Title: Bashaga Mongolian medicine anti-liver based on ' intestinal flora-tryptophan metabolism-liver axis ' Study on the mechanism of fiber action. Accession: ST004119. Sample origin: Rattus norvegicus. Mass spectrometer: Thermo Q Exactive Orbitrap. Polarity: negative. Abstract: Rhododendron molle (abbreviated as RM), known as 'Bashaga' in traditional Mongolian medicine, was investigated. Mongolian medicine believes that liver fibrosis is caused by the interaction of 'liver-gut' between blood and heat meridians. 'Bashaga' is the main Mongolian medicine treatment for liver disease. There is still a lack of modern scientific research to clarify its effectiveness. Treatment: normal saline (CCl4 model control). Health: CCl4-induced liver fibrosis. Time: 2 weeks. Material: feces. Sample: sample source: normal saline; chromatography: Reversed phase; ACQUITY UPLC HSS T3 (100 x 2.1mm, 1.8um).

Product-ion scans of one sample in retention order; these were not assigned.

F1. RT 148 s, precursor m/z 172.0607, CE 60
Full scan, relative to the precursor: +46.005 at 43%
strong (>30%): 99.924 84.044
medium (5-30%): 113.981 59.899

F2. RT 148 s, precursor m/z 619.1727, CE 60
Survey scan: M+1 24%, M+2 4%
strong (>30%): 75.007 300.806 319.140 236.972 79.890

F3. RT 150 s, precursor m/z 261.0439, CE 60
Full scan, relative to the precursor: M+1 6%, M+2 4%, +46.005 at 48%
strong (>30%): 79.956
medium (5-30%): 80.964
weak (<5%): 99.925

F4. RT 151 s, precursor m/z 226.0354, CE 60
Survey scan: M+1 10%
strong (>30%): 108.044 61.987 96.959 120.044
medium (5-30%): 107.036 80.964 79.956 66.034 72.951

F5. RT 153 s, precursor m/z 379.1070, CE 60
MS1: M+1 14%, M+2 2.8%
strong (>30%): 79.956
medium (5-30%): 61.987 76.969 80.964

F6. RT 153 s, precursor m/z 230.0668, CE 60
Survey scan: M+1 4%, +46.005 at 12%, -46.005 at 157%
strong (>30%): 79.956 80.964 92.341
medium (5-30%): 112.583 160.391 113.047 75.449

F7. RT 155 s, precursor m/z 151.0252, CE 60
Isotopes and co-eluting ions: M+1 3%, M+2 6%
strong (>30%): 108.019
medium (5-30%): 92.343 65.086 62.133 80.253 77.709 57.538 57.756 62.498 62.965

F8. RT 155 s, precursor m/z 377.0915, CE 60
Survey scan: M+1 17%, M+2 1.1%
strong (>30%): 80.964
medium (5-30%): 79.956 93.078 274.913
weak (<5%): 179.232 75.012 61.987 112.843 58.913

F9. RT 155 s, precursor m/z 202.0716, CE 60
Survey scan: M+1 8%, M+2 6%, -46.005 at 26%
strong (>30%): 98.023 92.341 58.028 114.280 168.678 145.656 157.786 51.871 149.696 52.156

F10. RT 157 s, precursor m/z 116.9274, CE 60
strong (>30%): 99.924
medium (5-30%): 116.927 100.924

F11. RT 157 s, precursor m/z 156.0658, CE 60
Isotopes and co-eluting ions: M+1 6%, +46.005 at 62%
strong (>30%): 61.987 61.170 111.584 93.326 92.342 53.925 68.131 65.153 56.071

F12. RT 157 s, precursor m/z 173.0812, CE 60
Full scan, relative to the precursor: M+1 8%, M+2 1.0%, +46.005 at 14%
strong (>30%): 57.033 99.924 79.515 63.827 77.702 61.570 92.070

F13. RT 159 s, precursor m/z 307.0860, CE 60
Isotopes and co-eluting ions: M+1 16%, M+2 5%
strong (>30%): 80.964 79.956
weak (<5%): 57.033 59.012 61.987 272.301 90.057 87.924 56.895 57.060

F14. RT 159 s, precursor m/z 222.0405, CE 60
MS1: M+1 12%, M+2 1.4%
strong (>30%): 91.017 160.040 108.044
medium (5-30%): 132.044 79.956 104.049 131.036 117.033 80.964 107.036 79.088
weak (<5%): 159.032 65.002

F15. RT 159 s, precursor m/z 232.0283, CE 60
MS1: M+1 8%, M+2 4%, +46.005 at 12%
strong (>30%): 79.956 94.029 80.964 66.033 82.028
medium (5-30%): 85.028 99.924 124.038 72.962 167.813 72.055 61.987 68.012

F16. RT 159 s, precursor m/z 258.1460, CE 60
strong (>30%): 84.044 79.956 59.012 126.159 80.964

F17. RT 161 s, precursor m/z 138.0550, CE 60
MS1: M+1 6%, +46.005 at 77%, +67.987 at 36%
strong (>30%): 93.033 95.194 75.580 65.345 113.495 58.174 60.199 82.806 61.194 92.342 54.648 77.422 60.760

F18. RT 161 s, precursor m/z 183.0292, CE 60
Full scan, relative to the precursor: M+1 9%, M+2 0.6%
strong (>30%): 83.049
medium (5-30%): 55.017 81.033 61.987 69.033 82.028 84.911 111.043

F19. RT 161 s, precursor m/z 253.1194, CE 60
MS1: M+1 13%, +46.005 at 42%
strong (>30%): 94.028 66.033
medium (5-30%): 79.956 80.964 124.141 231.977 61.987 113.074 83.004

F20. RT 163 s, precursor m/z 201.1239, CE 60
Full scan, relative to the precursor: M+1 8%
strong (>30%): 79.956 92.343
medium (5-30%): 83.319 123.344 109.140 60.608 74.758

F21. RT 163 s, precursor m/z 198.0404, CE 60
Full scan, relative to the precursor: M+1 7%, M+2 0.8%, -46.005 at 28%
strong (>30%): 82.028 61.987
medium (5-30%): 81.021
weak (<5%): 103.919

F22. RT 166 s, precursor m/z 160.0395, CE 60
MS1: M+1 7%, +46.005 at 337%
strong (>30%): 61.987 131.036
medium (5-30%): 160.039 117.033 137.855 157.056 108.989 104.049

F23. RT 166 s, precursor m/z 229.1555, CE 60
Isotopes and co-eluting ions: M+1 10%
strong (>30%): 80.964 79.956
medium (5-30%): 196.888 55.897

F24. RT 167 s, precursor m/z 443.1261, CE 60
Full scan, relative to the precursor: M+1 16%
strong (>30%): 78.958
medium (5-30%): 96.968
weak (<5%): 79.956 113.991 61.987

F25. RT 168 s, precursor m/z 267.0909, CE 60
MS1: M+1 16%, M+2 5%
strong (>30%): 79.956
medium (5-30%): 80.964
weak (<5%): 100.947 183.783

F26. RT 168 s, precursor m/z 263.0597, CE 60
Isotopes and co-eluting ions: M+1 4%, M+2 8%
strong (>30%): 80.964 79.956
medium (5-30%): 96.959 87.924 123.966 224.753

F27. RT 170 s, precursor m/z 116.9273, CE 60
strong (>30%): 99.924
medium (5-30%): 116.927 100.924

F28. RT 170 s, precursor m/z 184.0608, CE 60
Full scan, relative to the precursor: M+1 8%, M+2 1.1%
strong (>30%): 59.012 97.016 124.039 84.044 112.039 94.028
medium (5-30%): 66.033 61.987 140.070 136.171 90.105 70.028

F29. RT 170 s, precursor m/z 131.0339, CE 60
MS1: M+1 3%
strong (>30%): 92.344 87.044 92.339 115.781 85.473 94.569
medium (5-30%): 90.636 55.410

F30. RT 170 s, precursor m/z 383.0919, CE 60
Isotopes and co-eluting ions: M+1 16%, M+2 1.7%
strong (>30%): 79.956 80.964
medium (5-30%): 61.987 213.801 183.989 153.930 138.987 113.874 313.832

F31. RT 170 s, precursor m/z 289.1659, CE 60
strong (>30%): 80.964 79.956
medium (5-30%): 59.012 89.033 194.147

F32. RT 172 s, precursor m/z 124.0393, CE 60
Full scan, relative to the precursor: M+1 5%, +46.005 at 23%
strong (>30%): 87.924 105.378 99.680 82.418 88.526 101.153 51.665 72.896 80.454

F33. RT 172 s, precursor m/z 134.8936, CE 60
strong (>30%): 92.340 126.886 86.582 75.207 55.301

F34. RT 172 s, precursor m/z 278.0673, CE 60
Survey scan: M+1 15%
strong (>30%): 80.964 160.040 79.956 144.044 174.055 173.048 132.044 131.037
medium (5-30%): 186.055 97.933 123.860 115.837

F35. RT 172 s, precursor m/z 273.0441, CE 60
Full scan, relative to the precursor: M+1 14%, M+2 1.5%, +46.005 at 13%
strong (>30%): 79.956
medium (5-30%): 92.344 80.964
weak (<5%): 240.636 167.133 166.263

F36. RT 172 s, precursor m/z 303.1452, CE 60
strong (>30%): 80.964 79.956
medium (5-30%): 236.834 201.993 180.161 61.987 59.013

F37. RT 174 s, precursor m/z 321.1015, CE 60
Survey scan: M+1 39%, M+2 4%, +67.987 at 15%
strong (>30%): 80.964 79.956
medium (5-30%): 96.959 227.955 154.876 187.910 145.930

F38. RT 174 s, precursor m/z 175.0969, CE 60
strong (>30%): 118.965 90.970
medium (5-30%): 126.051 79.037 70.894

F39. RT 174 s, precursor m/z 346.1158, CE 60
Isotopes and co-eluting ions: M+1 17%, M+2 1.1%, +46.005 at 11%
strong (>30%): 79.956 80.964 92.049
medium (5-30%): 61.987 153.186 68.880

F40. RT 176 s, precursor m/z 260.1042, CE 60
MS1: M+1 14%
strong (>30%): 79.956
medium (5-30%): 80.964 147.125 59.012 64.921 53.897

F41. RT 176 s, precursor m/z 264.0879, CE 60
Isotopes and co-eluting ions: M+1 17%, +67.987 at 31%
strong (>30%): 80.964 79.956
medium (5-30%): 92.341 91.816 253.397 113.029 50.673 71.580 59.803 68.246 73.247

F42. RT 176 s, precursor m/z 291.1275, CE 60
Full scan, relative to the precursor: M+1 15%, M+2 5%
strong (>30%): 80.964
medium (5-30%): 79.956

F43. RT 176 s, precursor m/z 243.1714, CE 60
strong (>30%): 61.987 103.919
medium (5-30%): 79.956 104.919 80.964
weak (<5%): 59.012 105.923 220.975 76.054

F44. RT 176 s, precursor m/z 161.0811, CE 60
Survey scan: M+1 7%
strong (>30%): 61.987 119.049 85.064 118.029 131.036
medium (5-30%): 159.032 132.044 120.044 116.050 133.028 104.049 91.054 72.916

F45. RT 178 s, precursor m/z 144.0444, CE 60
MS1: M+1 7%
strong (>30%): 144.044 116.049
weak (<5%): 115.919 117.053 99.924 101.059 87.924 99.095

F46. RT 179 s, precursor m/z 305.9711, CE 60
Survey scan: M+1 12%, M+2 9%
strong (>30%): 160.039
medium (5-30%): 215.975 147.031 132.044 159.031 79.956 144.044 119.049 80.964 161.043 162.055
weak (<5%): 131.036 118.028 134.060 202.966 104.049

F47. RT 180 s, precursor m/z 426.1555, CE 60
strong (>30%): 61.987
medium (5-30%): 80.964 79.956

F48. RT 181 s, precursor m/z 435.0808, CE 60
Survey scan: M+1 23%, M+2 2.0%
strong (>30%): 160.039 162.055 147.031 118.028 79.956
medium (5-30%): 159.032 96.959 120.044 134.060 132.044 71.069 185.946 372.989 108.044 81.994

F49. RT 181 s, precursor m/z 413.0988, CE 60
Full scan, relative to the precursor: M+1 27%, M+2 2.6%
strong (>30%): 160.039 147.031 162.055 118.028 79.956 120.044
medium (5-30%): 80.964 61.987 119.050 131.035 134.060 57.070 61.081 60.936

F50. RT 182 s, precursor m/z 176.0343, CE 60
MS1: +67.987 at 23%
strong (>30%): 92.341 90.033 131.037 52.723 121.248 81.828 76.019 73.343 54.301 92.346 66.145 51.345 53.195 67.289 57.103

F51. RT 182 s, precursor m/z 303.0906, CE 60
strong (>30%): 79.956 80.964 160.039
medium (5-30%): 132.044 76.922 188.968 185.871 191.007

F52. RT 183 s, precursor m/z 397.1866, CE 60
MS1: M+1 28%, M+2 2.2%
strong (>30%): 80.964 61.987 79.956
medium (5-30%): 352.820 375.111 164.083

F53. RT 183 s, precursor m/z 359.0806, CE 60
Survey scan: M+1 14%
strong (>30%): 80.964 79.956
medium (5-30%): 194.098 61.987 260.288 68.994

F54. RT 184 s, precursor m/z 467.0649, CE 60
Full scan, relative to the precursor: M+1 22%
strong (>30%): 80.964 160.039
medium (5-30%): 147.031 162.055 79.956 61.987 118.029 154.818

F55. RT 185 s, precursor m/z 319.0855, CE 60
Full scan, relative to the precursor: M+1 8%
strong (>30%): 80.964 79.956
medium (5-30%): 96.959 255.931 313.269 210.014 55.013

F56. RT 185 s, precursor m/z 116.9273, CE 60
strong (>30%): 99.924
medium (5-30%): 116.927 100.925

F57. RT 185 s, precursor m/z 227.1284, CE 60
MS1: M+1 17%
strong (>30%): 79.956 92.342 81.033 65.539 90.186 160.267 164.831 53.470 75.870 65.767

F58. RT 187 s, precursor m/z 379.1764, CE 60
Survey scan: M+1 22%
strong (>30%): 79.956 73.028 80.964 61.987
medium (5-30%): 182.192 161.968 303.758 134.895 311.722 238.777 116.952 70.024

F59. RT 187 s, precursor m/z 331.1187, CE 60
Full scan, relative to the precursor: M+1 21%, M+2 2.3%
strong (>30%): 79.956 80.964
medium (5-30%): 122.036 81.033 160.054 77.988

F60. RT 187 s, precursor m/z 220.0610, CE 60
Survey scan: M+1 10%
strong (>30%): 132.044
medium (5-30%): 144.044 131.037 130.065 211.923 53.018

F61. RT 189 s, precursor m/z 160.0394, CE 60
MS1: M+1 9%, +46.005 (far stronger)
strong (>30%): 160.039 61.987
medium (5-30%): 131.036 134.984 95.049

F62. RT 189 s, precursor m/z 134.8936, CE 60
strong (>30%): 92.343 57.442 93.753 61.321 68.647 59.490 65.013

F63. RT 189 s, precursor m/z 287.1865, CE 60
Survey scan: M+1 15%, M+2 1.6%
strong (>30%): 80.964
medium (5-30%): 95.049 97.064 287.187 123.080 124.052 91.928 131.091 57.033 85.904
